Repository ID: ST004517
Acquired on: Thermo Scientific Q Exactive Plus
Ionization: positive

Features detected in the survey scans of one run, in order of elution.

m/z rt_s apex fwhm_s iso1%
365.1047 47 3.5e7 4 13
159.0762 47 2.8e7 3 -
191.0658 47 2.7e7 3 7
102.0547 47 2.5e7 3 3
262.1029 47 2.3e7 4 9
490.1754 47 1.7e7 3 18
814.2799 47 1.6e7 3 32
652.2277 47 1.6e7 3 26
504.1910 47 1.5e7 2 18
272.1711 47 1.1e7 3 -
162.1121 47 1.1e7 5 -
304.1497 47 1.1e7 7 13
383.1151 47 7.7e6 2 -
204.0975 47 7.4e6 4 -
248.1236 47 6.6e6 3 -
234.1080 47 6.2e6 4 10
166.0530 47 6.1e6 2 -
258.1086 47 5.1e6 3 -
476.1599 47 4.9e6 4 12
207.0971 47 4.9e6 3 -
638.2122 47 4.6e6 4 25
247.1396 47 4.4e6 3 -
203.0521 48 2.0e8 3 6
114.0659 48 8.0e7 3 -
217.0680 48 3.0e7 3 7
276.1185 48 2.6e7 3 11
219.0262 48 1.3e7 3 -
177.0866 48 1.2e7 3 -
187.0709 48 1.0e7 3 -
221.1129 48 7.3e6 3 -
219.0472 48 6.5e6 3 -
233.0264 48 5.7e6 2 -
229.1292 48 5.7e6 3 -
198.0968 48 4.7e6 3 -
249.0713 48 4.7e6 3 -
360.1492 48 4.5e6 5 -
132.0764 48 5.8e8 3 -
146.1173 48 7.7e7 2 7
235.0921 48 1.8e7 3 11
202.0705 48 1.4e7 3 -
249.1077 48 1.1e7 3 -
191.1022 48 1.1e7 4 8
319.1241 48 1.0e7 3 -
161.0918 48 1.0e7 2 -
85.0284 48 9.0e6 4 -
171.0761 48 8.9e6 3 -
218.1245 48 8.2e6 2 -
406.1310 48 8.0e6 3 -
310.1126 48 7.9e6 3 -
97.0282 48 7.6e6 4 -
218.1132 48 6.7e6 3 -
325.1122 48 6.6e6 5 18
133.0735 48 6.6e6 2 -
127.0387 48 5.7e6 4 -
145.0492 48 5.2e6 5 -
522.2014 48 5.0e6 5 21
190.1182 48 4.8e6 2 -
163.0597 48 4.7e6 5 -
332.0944 48 4.5e6 2 -
116.0703 49 2.4e8 3 6
219.0972 49 3.6e7 3 8
204.0863 49 1.8e7 4 7
255.1445 49 1.4e7 3 -
222.0968 49 1.0e7 3 -
104.0703 49 9.1e6 3 -
244.0788 49 8.9e6 3 -
384.1491 49 8.8e6 3 -
286.0526 49 8.1e6 2 -
100.0754 50 5.0e7 2 -
277.1024 50 4.0e7 3 -
244.0923 50 2.9e7 3 10
201.0865 50 2.4e7 3 -
205.0815 50 2.3e7 6 6
263.0869 50 2.2e7 3 11
246.0604 50 1.2e7 3 8
190.1069 50 1.1e7 3 -
339.1754 50 9.2e6 2 -
131.1176 50 9.2e6 2 -
259.0919 50 6.7e6 3 -
176.0914 50 6.0e6 3 -
292.1133 50 5.9e6 3 -
256.0810 50 5.6e6 3 -
246.1807 50 5.3e6 3 -
186.0757 50 5.3e6 3 -
228.0498 50 4.3e6 3 -
118.0859 50 6.5e8 3 6
255.1334 50 5.3e7 3 12
230.1132 50 4.9e7 2 -
112.0503 50 3.8e7 3 -
160.1329 50 3.7e7 2 -
187.1073 50 2.8e7 2 -
141.0655 50 2.1e7 2 -
139.0499 50 2.0e7 2 -
173.0918 50 1.8e7 2 -
203.1021 50 1.8e7 2 -
105.0676 50 1.7e7 2 -
176.1278 50 1.5e7 3 -
245.1128 50 1.5e7 2 -
244.1288 50 1.4e7 3 -
231.0972 50 1.1e7 3 13
321.1285 50 1.1e7 2 -
154.0972 50 7.9e6 2 -
130.0972 50 7.9e6 2 -
119.0158 50 7.8e6 2 -
334.1237 50 7.0e6 3 -
324.1294 50 6.9e6 2 -
232.1288 50 6.8e6 3 -
320.1081 50 6.8e6 3 10
188.1152 50 5.6e6 2 -
123.0549 50 5.5e6 2 -
86.0962 50 5.5e6 3 -
212.1025 50 5.5e6 3 -
303.1181 50 4.7e6 3 -
174.0758 50 4.5e6 3 -
229.1543 51 1.0e8 3 -
247.1284 51 3.9e7 3 -
189.1230 51 3.2e7 3 9
219.1336 51 3.0e7 3 -
246.1444 51 2.3e7 3 -
217.1180 51 2.3e7 3 -
233.1128 51 1.9e7 3 10
215.1388 51 1.8e7 2 10
175.1074 51 1.7e7 3 -
205.1179 51 1.6e7 3 -
227.1023 51 1.6e7 3 -
233.1492 51 1.5e7 3 -
144.1016 51 1.5e7 3 -
203.1387 51 1.3e7 3 8
269.1603 51 1.1e7 3 -
348.1394 51 6.7e6 2 -
345.1398 51 4.6e6 3 -
86.0964 52 4.4e7 2 -
249.0536 52 6.6e6 4 -
297.1076 52 4.6e6 4 13
132.1016 54 4.9e8 4 7
86.0964 54 1.4e8 3 6
279.1335 54 7.4e6 8 -
173.0782 54 6.1e6 5 -
86.0964 55 1.2e8 3 7
217.1544 55 1.9e7 5 11
187.0574 55 8.3e6 5 -
120.0805 58 1.1e7 3 -
86.0964 59 1.2e7 6 -
166.0860 60 2.4e7 8 10
118.0860 70 1.1e7 3 -
684.2543 75 4.6e6 4 27
118.0860 76 1.5e8 2 6
150.0581 76 1.4e8 3 5
133.0315 76 3.6e7 3 -
137.0456 76 2.5e7 3 -
255.1336 76 2.0e7 3 -
217.1182 76 2.0e7 3 9
162.0581 76 1.8e7 5 6
124.0391 76 1.8e7 3 -
229.1545 76 1.8e7 3 12
153.0405 76 1.7e7 5 -
187.1075 76 1.3e7 3 -
247.1286 76 1.1e7 3 -
227.1024 76 1.0e7 3 10
245.1130 76 9.3e6 2 11
230.1134 76 9.0e6 3 -
113.0344 76 8.8e6 3 -
246.1446 76 8.8e6 3 10
166.0722 76 8.7e6 2 -
104.0527 76 8.5e6 5 -
219.1337 76 8.4e6 6 -
189.1231 76 7.7e6 3 8
112.0503 76 7.6e6 3 -
231.0973 76 6.4e6 4 -
130.0497 76 5.8e6 3 6
244.1290 76 5.2e6 3 -
245.0766 76 5.1e6 3 -
105.0677 76 5.1e6 3 -
303.1182 76 4.9e6 2 -
139.0500 76 4.8e6 4 -
204.0865 76 4.7e6 3 -
345.1399 76 4.4e6 2 -
269.1603 80 1.0e7 5 12
182.0808 80 1.5e8 5 10
165.0544 80 2.6e7 5 10
136.0754 80 2.4e7 5 7
123.0438 80 8.9e6 5 7
119.0489 80 4.8e6 5 8
205.1180 82 1.2e7 4 8
249.0536 83 8.8e6 8 8
86.0964 83 5.2e6 2 -
260.1601 83 4.8e6 5 11
120.0806 84 7.0e6 19 -
232.1289 85 5.3e6 5 9
137.0455 85 4.5e6 4 -
86.0964 86 6.1e7 4 -
166.0860 86 1.4e7 22 -
246.1445 86 9.4e6 5 10
189.1230 87 1.3e7 5 8
284.0985 87 1.0e7 5 10
152.0564 87 4.5e6 5 6
101.0231 87 1.5e7 5 4
86.0964 88 1.3e8 5 6
137.0455 88 1.1e7 5 5
233.1493 89 7.9e6 5 11
